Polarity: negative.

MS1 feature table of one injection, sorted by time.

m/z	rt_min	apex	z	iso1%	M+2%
351.010	4.91	3.2e1	-	-	-
481.999	4.91	2.6e1	-	-	-
1041.176	4.91	2.5e1	-	-	-
716.047	4.91	2.3e1	-	-	-
442.956	4.91	2.3e1	-	-	-
1253.446	4.91	1.8e1	-	-	-
700.109	4.91	1.7e1	-	-	-
384.978	4.91	1.6e1	-	-	-
765.063	4.91	1.5e1	-	-	-
706.125	4.91	1.5e1	-	-	-
430.965	4.91	1.3e1	-	-	-
445.113	4.92	5.8e1	-	-	-
428.976	4.92	3.9e1	-	-	-
766.034	4.92	3.6e1	1	58	-
342.113	4.92	2.6e1	-	-	-
485.997	4.92	2.2e1	-	-	-
488.953	4.92	9.1e0	-	-	-
847.997	4.92	7.1e0	-	-	-
170.839	4.94	2.4e1	-	-	-
767.021	4.96	1.8e1	-	-	-
772.052	4.96	1.1e1	-	-	-
526.001	4.97	4.1e1	-	-	-
357.137	4.97	2.5e1	-	-	-
183.017	4.97	1.1e1	-	-	-
695.126	4.98	3.6e1	-	-	-
768.024	4.98	2.8e1	-	-	-
736.072	4.98	2.4e1	-	-	-
221.897	4.98	1.5e1	-	-	-
676.077	4.98	1.4e1	-	-	-
632.080	4.98	9.1e0	-	-	-
203.935	4.98	8.6e0	-	-	-
421.996	4.99	3.6e1	-	-	-
737.057	4.99	2.6e1	-	-	-
742.056	4.99	2.0e1	-	-	-
385.141	4.99	1.5e1	-	-	-
740.049	4.99	1.5e1	-	-	-
137.010	5.00	4.4e1	-	-	-
143.950	5.00	3.3e1	-	-	-
178.060	5.00	3.2e1	-	-	-
187.938	5.00	3.0e1	-	-	-
350.999	5.00	1.6e1	-	-	-
342.105	5.00	1.6e1	-	-	-
379.028	5.00	1.3e1	-	-	-
554.904	5.00	1.3e1	-	-	-
525.004	5.00	1.2e1	-	-	-
117.930	5.00	9.1e0	-	-	-
353.017	5.00	8.0e0	-	-	-
580.001	5.00	6.1e0	-	-	-
172.831	5.01	1.8e1	-	-	-
1055.388	5.01	6.1e0	-	-	-
537.316	5.01	8.1e0	-	-	-
429.958	5.01	7.1e0	-	-	-
753.201	5.03	2.6e1	-	-	-
115.920	5.03	1.8e1	-	-	-
125.873	5.03	1.0e1	-	-	-
759.274	5.04	1.3e1	-	-	-
134.869	5.04	9.1e0	-	-	-
389.118	5.05	2.4e1	-	-	-
739.202	5.05	7.5e0	-	-	-
853.289	5.06	9.1e0	-	-	-
999.350	5.07	7.1e0	-	-	-
103.916	5.07	1.0e1	-	-	-
705.225	5.07	6.1e0	-	-	-
102.948	5.08	1.9e1	-	-	-
206.964	5.08	8.1e0	-	-	-
979.354	5.08	8.1e0	-	-	-
617.282	5.10	8.1e0	-	-	-
189.013	5.11	5.0e0	-	-	-
207.027	5.12	2.7e1	-	-	-
561.117	5.12	1.5e1	-	-	-
132.864	5.12	9.0e0	-	-	-
686.241	5.12	5.1e0	-	-	-
416.108	5.12	2.6e1	-	-	-
656.096	5.12	2.5e1	-	-	-
367.176	5.12	2.3e1	-	-	-
611.099	5.12	1.9e1	-	-	-
415.188	5.12	1.4e1	-	-	-
537.325	5.12	6.1e0	-	-	-
409.181	5.13	4.5e1	-	-	-
646.068	5.13	8.3e0	-	-	-
658.124	5.15	1.2e1	-	-	-
301.117	5.15	1.0e1	-	-	-
999.314	5.15	6.1e0	-	-	-
730.046	5.16	3.3e1	-	-	-
123.900	5.16	7.1e0	-	-	-
729.238	5.17	8.1e0	-	-	-
603.100	5.17	5.1e0	-	-	-
582.079	5.18	1.2e1	-	-	-
701.099	5.18	6.1e0	-	-	-
178.067	5.18	4.1e0	-	-	-
536.312	5.18	4.1e0	-	-	-
235.096	5.19	5.5e1	-	-	-
439.158	5.19	4.8e1	-	-	-
515.155	5.19	2.7e1	-	-	-
170.837	5.19	2.3e1	-	-	-
102.950	5.19	1.9e1	-	-	-
127.874	5.19	1.3e1	-	-	-
174.876	5.19	9.1e0	-	-	-
837.303	5.19	8.1e0	-	-	-
115.001	5.19	7.1e0	-	-	-
113.023	5.19	4.1e0	-	-	-
354.109	5.20	1.5e1	-	-	-
574.195	5.20	1.4e1	-	-	-
162.836	5.20	1.0e1	-	-	-
178.977	5.20	8.1e0	-	-	-
342.103	5.21	1.3e1	-	-	-
585.201	5.21	1.0e1	-	-	-
535.284	5.21	6.1e0	-	-	-
673.241	5.21	5.1e0	-	-	-
125.872	5.22	1.3e1	-	-	-
678.120	5.23	2.2e1	-	-	-
146.935	5.23	1.6e1	-	-	-
429.185	5.23	8.1e0	-	-	-
401.126	5.23	5.1e0	-	-	-
578.149	5.24	1.5e1	-	-	-
134.871	5.24	1.0e1	-	-	-
979.337	5.25	3.8e1	-	-	-
775.237	5.25	1.9e1	-	-	-
206.974	5.25	1.1e1	-	-	-
103.921	5.25	1.0e1	-	-	-
925.299	5.25	9.1e0	-	-	-
525.123	5.25	7.0e0	-	-	-
101.945	5.25	5.1e0	-	-	-
615.222	5.27	1.2e1	-	-	-
825.306	5.27	7.1e0	-	-	-
561.015	5.28	3.7e1	-	-	-
502.154	5.28	2.5e1	-	-	-
577.011	5.28	2.3e1	-	-	-
414.088	5.28	1.8e1	-	-	-
977.276	5.28	5.1e0	-	-	-
218.883	5.28	4.1e0	-	-	-
789.232	5.29	1.8e1	-	-	-
133.010	5.29	1.4e1	-	-	-
385.140	5.29	2.6e1	-	-	-
599.076	5.29	1.0e1	-	-	-
134.990	5.30	1.0e1	-	-	-
563.114	5.30	5.1e0	-	-	-
797.284	5.31	2.7e1	-	-	-
875.232	5.31	1.2e1	-	-	-
132.865	5.31	8.8e0	-	-	-
178.861	5.31	8.1e0	-	-	-
162.838	5.31	7.9e0	-	-	-
101.940	5.32	7.1e0	-	-	-
224.061	5.32	6.1e0	-	-	-
514.112	5.33	1.6e1	-	-	-
162.979	5.33	5.1e0	-	-	-
235.096	5.34	5.1e1	-	-	-
141.871	5.34	4.1e0	-	-	-
439.163	5.34	4.8e1	-	-	-
125.877	5.34	1.4e1	-	-	-
173.869	5.34	1.1e1	-	-	-
705.262	5.34	6.1e0	-	-	-
492.096	5.34	4.7e0	-	-	-
103.919	5.35	1.7e1	-	-	-
634.068	5.35	9.7e0	-	-	-
164.044	5.35	4.1e0	-	-	-
841.318	5.36	4.1e0	-	-	-
117.929	5.37	1.4e1	-	-	-
174.829	5.37	1.3e1	-	-	-
113.023	5.37	5.1e0	-	-	-
704.250	5.38	1.9e1	-	-	-
206.972	5.38	7.1e0	-	-	-
757.239	5.40	2.9e1	-	-	-
102.949	5.40	2.6e1	-	-	-
118.993	5.40	7.1e0	-	-	-
179.105	5.40	3.4e1	-	-	-
896.354	5.40	6.1e0	-	-	-
385.147	5.41	3.4e1	-	-	-
470.148	5.42	1.4e1	-	-	-
822.312	5.42	1.2e1	-	-	-
114.943	5.42	5.1e0	-	-	-
995.329	5.42	4.1e0	-	-	-
136.870	5.43	6.0e0	-	-	-
690.082	5.44	4.5e1	-	-	-
730.068	5.44	1.6e1	-	-	-
168.838	5.44	1.5e1	-	-	-
474.033	5.45	1.1e1	-	-	-
145.925	5.45	7.1e0	-	-	-
164.052	5.45	5.1e0	-	-	-
903.287	5.45	4.3e0	-	-	-
132.867	5.45	6.1e0	-	-	-
660.260	5.46	1.4e1	-	-	-
699.091	5.46	1.3e1	-	-	-
112.989	5.46	5.9e0	-	-	-
100.932	5.48	1.3e1	-	-	-
694.105	5.48	1.0e1	-	-	-
100.926	5.49	1.2e1	-	-	-
129.873	5.49	5.1e0	-	-	-
162.842	5.50	7.4e0	-	-	-
160.848	5.51	9.1e0	-	-	-
968.356	5.51	6.1e0	-	-	-
807.309	5.51	1.4e1	-	-	-
117.929	5.51	1.1e1	-	-	-
174.878	5.51	7.1e0	-	-	-
577.163	5.53	1.7e1	-	-	-
543.177	5.55	1.3e1	-	-	-
112.981	5.55	1.0e1	-	-	-
137.008	5.56	4.5e1	-	-	-
164.850	5.56	5.1e0	-	-	-
183.013	5.56	1.7e1	-	-	-
